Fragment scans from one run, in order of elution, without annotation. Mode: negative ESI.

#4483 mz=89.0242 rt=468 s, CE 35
mass: 89.0239,70.4222
height: 100,59

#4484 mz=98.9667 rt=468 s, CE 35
mass: 59.0135,60.9926,53.3527,81.2122,88.7941,58.2805
height: 100,11,3,3,3,3

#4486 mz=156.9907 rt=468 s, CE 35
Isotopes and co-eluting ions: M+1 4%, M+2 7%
mass: 59.0135
height: 100

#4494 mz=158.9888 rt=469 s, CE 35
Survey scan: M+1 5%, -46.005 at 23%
mass: 59.0135,61.0177,60.0168
height: 100,6,3

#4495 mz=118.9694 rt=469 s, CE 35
mass: 59.0135
height: 100

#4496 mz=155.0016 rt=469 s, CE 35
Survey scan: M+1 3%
mass: 59.0135,76.9695
height: 100,2

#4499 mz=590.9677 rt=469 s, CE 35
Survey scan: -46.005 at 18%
mass: 246.9809,328.9838,141.0163,59.0134,190.1170,221.1961
height: 100,70,63,19,16,15

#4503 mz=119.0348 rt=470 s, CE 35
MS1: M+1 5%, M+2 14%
mass: 59.0135
height: 100

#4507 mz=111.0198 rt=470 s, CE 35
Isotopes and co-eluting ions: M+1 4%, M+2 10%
mass: 111.0194,51.1834,88.1385,66.0913,101.2921,103.3047,65.0545
height: 100,40,37,36,35,34,32

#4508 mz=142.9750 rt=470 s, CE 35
mass: 59.0135,60.0169,61.0177,99.0060,60.9926
height: 100,13,10,8,2

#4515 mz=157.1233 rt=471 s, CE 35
mass: 59.0135
height: 100

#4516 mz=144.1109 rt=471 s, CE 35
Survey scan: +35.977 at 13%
mass: 61.9880,59.0134,60.0167,61.9894,99.9253,136.0346
height: 100,28,27,22,19,15

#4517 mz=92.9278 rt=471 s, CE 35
mass: 65.0140,59.0132,56.0464,64.0062,76.8791
height: 100,59,46,42,33

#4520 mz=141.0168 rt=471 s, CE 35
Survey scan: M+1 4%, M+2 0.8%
mass: 59.0135
height: 100

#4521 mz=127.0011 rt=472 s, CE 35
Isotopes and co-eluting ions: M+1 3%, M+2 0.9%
mass: 59.0135
height: 100

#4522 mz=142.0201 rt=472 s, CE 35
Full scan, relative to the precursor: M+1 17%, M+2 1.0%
mass: 59.0135,60.0168
height: 100,19

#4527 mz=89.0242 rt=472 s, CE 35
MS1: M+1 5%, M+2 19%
mass: 89.0238,50.6004,67.0611,59.5341,63.9725,68.6660
height: 100,47,42,38,37,34

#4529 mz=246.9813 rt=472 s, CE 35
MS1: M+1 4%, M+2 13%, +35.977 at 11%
mass: 59.0135,141.0164,176.0838,111.0455,69.0904,242.2338,113.1456,243.7762
height: 100,22,14,11,11,10,10,10

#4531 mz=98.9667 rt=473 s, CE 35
mass: 59.0135,60.9926,87.6129,51.9349,77.3413,60.5698,52.4101
height: 100,20,4,4,4,4,4

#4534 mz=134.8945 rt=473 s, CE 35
mass: 134.8938,99.9252,107.0357,92.0250
height: 100,97,53,38

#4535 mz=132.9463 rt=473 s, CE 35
mass: 59.0134,50.1456,95.3100,70.9756,55.6967,108.4000,110.9466,81.3015,92.7795,71.1591
height: 100,42,40,38,38,37,36,36,36,36

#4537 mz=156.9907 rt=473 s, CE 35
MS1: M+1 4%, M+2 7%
mass: 59.0135
height: 100

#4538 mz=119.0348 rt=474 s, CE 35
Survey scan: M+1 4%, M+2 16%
mass: 59.0135
height: 100

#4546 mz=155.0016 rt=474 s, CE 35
mass: 59.0135
height: 100

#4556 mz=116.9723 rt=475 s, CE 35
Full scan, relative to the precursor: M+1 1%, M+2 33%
mass: 59.0135,73.0290,99.9253,64.0171
height: 100,38,24,12

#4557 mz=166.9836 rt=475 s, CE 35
mass: 148.9723,166.9832,138.9518,120.9414,96.1168,66.0800,141.0833
height: 100,70,68,55,31,26,25

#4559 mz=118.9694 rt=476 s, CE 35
mass: 59.0135
height: 100

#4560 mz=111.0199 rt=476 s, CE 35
mass: 111.0195,64.0663,68.2707,105.8785,83.1579,103.7553,61.2913,87.6254,59.7668,51.8620,102.4858,67.8713
height: 100,68,61,52,49,48,47,47,47,46,46,45

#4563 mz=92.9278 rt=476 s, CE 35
mass: 65.0142,59.0133,57.9994,51.0019,64.9384,80.9634,88.0593,69.9589
height: 100,66,63,58,56,53,53,51

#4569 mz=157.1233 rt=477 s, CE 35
mass: 59.0135
height: 100

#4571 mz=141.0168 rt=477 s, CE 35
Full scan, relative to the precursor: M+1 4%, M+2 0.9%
mass: 59.0135
height: 100

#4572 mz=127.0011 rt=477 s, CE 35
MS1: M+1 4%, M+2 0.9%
mass: 59.0135
height: 100

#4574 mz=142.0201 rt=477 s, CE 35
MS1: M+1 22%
mass: 59.0135,60.0168
height: 100,20

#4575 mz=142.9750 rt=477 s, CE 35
mass: 59.0135,60.0169,99.0059,61.0177,60.9926
height: 100,10,7,7,3

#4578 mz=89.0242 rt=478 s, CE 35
mass: 89.0237,67.5786,86.8552,72.2822,67.8682,86.3575
height: 100,59,59,56,55,54

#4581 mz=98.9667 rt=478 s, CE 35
mass: 59.0135,60.9928,58.0761,57.9381
height: 100,23,6,5

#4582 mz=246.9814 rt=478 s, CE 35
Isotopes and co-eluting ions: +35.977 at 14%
mass: 59.0135,141.0164,148.8131,68.0359,119.0082,80.0340,120.9555
height: 100,33,18,17,16,15,14

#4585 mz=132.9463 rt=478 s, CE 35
mass: 59.0133,107.3388,118.7781,105.7448,82.6629,68.5254,58.6294
height: 100,37,37,34,32,31,29

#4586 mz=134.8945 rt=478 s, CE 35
mass: 134.8939,99.9252,59.0134,107.0360,92.0251,95.0585
height: 100,77,53,44,40,29

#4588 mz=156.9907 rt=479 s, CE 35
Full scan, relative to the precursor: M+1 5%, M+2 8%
mass: 59.0135
height: 100

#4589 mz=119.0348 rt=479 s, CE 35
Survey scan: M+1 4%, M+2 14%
mass: 59.0135
height: 100

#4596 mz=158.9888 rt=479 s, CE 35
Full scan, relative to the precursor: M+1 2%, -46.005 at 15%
mass: 59.0135,61.0176,60.0168
height: 100,5,3

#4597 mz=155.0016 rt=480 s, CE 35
mass: 59.0135
height: 100

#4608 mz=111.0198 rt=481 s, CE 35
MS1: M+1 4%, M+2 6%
mass: 111.0195,51.6927,97.5076,103.5058,74.6937,79.0054,77.4334
height: 100,56,53,53,53,52,50

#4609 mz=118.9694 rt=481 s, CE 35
mass: 59.0135
height: 100

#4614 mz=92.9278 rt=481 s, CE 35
mass: 65.0141,59.0134,71.9226,72.0203
height: 100,81,65,65

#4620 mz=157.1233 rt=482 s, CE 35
mass: 59.0135
height: 100

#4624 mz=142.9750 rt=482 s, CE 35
mass: 59.0135,60.0168,61.0177,99.0060,80.9163,60.9926
height: 100,10,7,6,3,3

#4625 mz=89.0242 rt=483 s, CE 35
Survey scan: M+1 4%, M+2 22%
mass: 89.0239,80.1729,72.7642,64.2023
height: 100,78,73,71

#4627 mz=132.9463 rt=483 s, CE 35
mass: 59.0134,71.0135,107.8440,68.8811
height: 100,44,34,30

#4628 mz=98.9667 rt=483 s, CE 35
mass: 59.0135,60.9926,76.2542,85.1687,88.7929,72.3305,85.0883,76.2927,73.6976
height: 100,24,7,7,6,5,5,5,5

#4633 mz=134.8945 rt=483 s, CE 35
mass: 134.8941,99.9251,59.0134,107.0359
height: 100,58,46,36

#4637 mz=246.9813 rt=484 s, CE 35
mass: 59.0134,141.0165,149.9874,232.8269,149.9802,55.0495,150.0020,150.0090,149.9727,80.8697,56.9014
height: 100,47,41,36,34,32,29,28,28,26,25

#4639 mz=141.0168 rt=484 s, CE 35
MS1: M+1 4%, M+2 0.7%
mass: 59.0135
height: 100

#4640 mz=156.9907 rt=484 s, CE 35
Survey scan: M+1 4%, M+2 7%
mass: 59.0135
height: 100

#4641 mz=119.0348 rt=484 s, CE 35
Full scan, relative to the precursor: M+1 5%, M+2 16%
mass: 59.0135
height: 100

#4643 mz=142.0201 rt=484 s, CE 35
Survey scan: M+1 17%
mass: 59.0135,60.0168
height: 100,20

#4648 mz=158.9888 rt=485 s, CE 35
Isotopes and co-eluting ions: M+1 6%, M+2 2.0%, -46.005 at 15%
mass: 59.0135,61.0176,60.0167,60.9927
height: 100,5,3,2

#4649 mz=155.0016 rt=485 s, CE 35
mass: 59.0135
height: 100

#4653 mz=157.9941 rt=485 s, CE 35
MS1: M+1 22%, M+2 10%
mass: 59.0135,60.0169
height: 100,36

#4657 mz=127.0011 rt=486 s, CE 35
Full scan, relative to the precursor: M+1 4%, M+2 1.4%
mass: 59.0135,67.4670,89.7223,69.2091,51.5465,71.2457,57.4195,81.3114,51.8423
height: 100,2,2,2,2,2,2,2,2

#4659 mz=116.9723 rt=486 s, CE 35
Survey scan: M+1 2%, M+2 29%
mass: 59.0135,73.0289,99.9253,54.3502,54.2770,72.4151,96.6843
height: 100,39,35,18,18,17,17

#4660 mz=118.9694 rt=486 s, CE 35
mass: 59.0135
height: 100

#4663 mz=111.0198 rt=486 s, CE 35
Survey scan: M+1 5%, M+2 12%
mass: 74.6151,111.0193,57.1785,73.1304
height: 100,97,89,87

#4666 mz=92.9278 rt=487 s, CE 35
mass: 65.0140,59.0134,76.1065,73.1032
height: 100,57,39,37

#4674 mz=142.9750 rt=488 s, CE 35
mass: 59.0135,60.0169,61.0178,99.0059,80.9164,60.9927
height: 100,9,7,6,3,2

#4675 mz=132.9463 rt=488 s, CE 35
mass: 59.0133,71.0134,54.8625,100.9305,103.1792,62.7544
height: 100,30,28,28,26,24

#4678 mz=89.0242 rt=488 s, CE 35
mass: 89.0239,52.8336,83.5701,79.6252,72.6472,84.7535,70.1209,80.1840
height: 100,84,81,77,76,69,63,63

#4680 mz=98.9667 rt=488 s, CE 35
mass: 59.0135,60.9926,55.4170,76.2965,89.2670,78.5781,74.0133,60.6912,60.6894
height: 100,27,7,7,7,6,6,6,6

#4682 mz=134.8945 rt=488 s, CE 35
mass: 134.8942,99.9252,92.0246,80.9005,94.0593,118.0200,59.0134
height: 100,52,36,35,35,34,32

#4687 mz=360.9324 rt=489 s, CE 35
mass: 59.0135,141.0166,297.1508,262.3311,155.8271,58.9621
height: 100,72,12,12,11,10

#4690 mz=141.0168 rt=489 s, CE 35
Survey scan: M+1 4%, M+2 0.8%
mass: 59.0135
height: 100

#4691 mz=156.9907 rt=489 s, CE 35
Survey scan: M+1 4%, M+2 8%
mass: 59.0135
height: 100

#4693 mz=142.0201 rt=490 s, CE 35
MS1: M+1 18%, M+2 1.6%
mass: 59.0135,60.0168
height: 100,20

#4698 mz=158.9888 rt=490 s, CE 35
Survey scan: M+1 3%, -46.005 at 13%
mass: 59.0135,61.0178,60.0168
height: 100,7,3

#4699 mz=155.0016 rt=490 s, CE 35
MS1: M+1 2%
mass: 59.0135
height: 100

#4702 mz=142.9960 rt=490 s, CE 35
mass: 59.0135,99.0061,60.0168,61.0177,80.9164
height: 100,7,7,6,3

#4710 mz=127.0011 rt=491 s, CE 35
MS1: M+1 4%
mass: 59.0135,51.2452,78.5913,69.1012,93.9691,111.6954,54.8201
height: 100,3,3,3,3,2,2

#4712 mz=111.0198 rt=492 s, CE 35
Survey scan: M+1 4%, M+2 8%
mass: 111.0194,86.5279,99.5617,100.0037,100.9284,80.7917,58.7056
height: 100,49,45,42,42,42,41

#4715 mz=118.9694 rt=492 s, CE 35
mass: 59.0135
height: 100

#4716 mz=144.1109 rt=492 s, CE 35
mass: 61.9880,60.0168,144.1104,110.9746
height: 100,37,35,20

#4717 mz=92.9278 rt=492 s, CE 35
mass: 65.0141,64.0062,65.9981,92.9273
height: 100,58,58,44

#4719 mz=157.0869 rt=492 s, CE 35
mass: 59.0135
height: 100

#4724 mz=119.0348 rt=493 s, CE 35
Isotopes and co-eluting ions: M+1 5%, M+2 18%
mass: 59.0135
height: 100

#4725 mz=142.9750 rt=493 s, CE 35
mass: 59.0135,60.0169,99.0058,61.0176,60.9926,80.9163
height: 100,9,5,5,4,2

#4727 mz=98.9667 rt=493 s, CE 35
mass: 59.0135,60.9926,59.8998,71.9012,89.0980,50.9624
height: 100,36,11,8,8,7

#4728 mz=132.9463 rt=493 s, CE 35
mass: 59.0133,76.1015,120.8790,90.0232
height: 100,27,26,24

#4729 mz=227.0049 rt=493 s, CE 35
mass: 59.0135,166.9832,111.9548
height: 100,21,6

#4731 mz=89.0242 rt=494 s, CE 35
mass: 89.0239,83.9259,58.8452,63.1224,54.6896,68.3954,54.1005,55.6878,84.4313,83.1817,54.5625
height: 100,47,43,43,42,41,41,41,40,40,39

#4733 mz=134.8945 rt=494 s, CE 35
mass: 134.8940,59.0134,128.1486,51.0745
height: 100,43,33,31

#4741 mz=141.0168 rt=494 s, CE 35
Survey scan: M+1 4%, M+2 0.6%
mass: 59.0135
height: 100

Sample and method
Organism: Vibrio cholerae
Instrument: Thermo Fusion Orbitrap
Study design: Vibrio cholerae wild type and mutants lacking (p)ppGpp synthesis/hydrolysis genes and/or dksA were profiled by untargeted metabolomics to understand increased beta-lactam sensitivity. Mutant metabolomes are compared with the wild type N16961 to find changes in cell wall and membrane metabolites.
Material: bacterial cells
Strain: N16961 background
Method: hilic neg
This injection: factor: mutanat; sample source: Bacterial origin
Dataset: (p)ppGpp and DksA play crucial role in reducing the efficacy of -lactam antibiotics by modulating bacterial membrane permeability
